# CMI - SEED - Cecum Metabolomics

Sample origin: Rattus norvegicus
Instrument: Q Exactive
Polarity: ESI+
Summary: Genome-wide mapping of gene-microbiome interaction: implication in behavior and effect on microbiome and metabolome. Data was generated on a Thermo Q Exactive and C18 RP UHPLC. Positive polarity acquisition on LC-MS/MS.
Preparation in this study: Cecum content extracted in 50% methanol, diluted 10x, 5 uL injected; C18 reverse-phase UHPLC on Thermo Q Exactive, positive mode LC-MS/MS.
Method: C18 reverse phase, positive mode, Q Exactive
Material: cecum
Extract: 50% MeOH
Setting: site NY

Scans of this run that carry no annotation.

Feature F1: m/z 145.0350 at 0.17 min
84.9596:24 97.0077:8 104.0085:3 121.9660:15 122.0190:100 126.9559:3

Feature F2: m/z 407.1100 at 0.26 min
134.0193:4 135.0026:20 135.9772:15 214.0055:70 245.0628:16 271.0778:5 271.9646:19 281.9923:12 347.0910:4 407.1148:100

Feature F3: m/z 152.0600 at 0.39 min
70.9420:1 92.9001:2 110.0348:19 111.9681:3 128.0448:5 128.9862:1 134.0597:6 135.0297:4 136.0139:3 152.0565:100

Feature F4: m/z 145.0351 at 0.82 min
72.0810:4 84.9596:23 97.0077:8 102.9702:2 121.9662:13 122.0190:100 128.0491:2

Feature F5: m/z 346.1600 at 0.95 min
74.9451:7 136.0755:65 137.0797:8 246.1129:9 284.1295:8 285.1348:31 315.9926:8 346.1649:100

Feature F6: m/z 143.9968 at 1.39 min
78.9973:3 84.9597:100 97.0077:10 102.0130:3 102.9701:14 120.0235:35 120.9807:5 121.9661:3 122.0191:35

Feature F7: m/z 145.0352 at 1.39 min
84.9596:21 97.0076:6 104.0083:2 121.9659:12 122.0191:100

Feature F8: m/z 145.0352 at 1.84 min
84.9598:19 97.0075:8 104.0087:2 121.9660:16 122.0191:100

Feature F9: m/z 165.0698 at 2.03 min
120.0805:21 142.9667:66 160.0655:4 165.0697:100

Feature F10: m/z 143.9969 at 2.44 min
78.9971:6 84.9597:100 86.0964:5 97.0077:17 102.0126:5 102.9701:16 120.0234:60 120.9809:3 121.9659:21 122.0191:55

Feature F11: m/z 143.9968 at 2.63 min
60.9868:3 78.9971:5 84.9597:100 97.0075:22 102.0128:3 102.9702:15 120.0235:65 120.9810:2 121.9661:23 122.0191:69

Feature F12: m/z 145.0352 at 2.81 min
62.9295:4 84.9598:11 97.0078:7 103.9553:2 104.0088:4 121.9659:24 122.0190:100
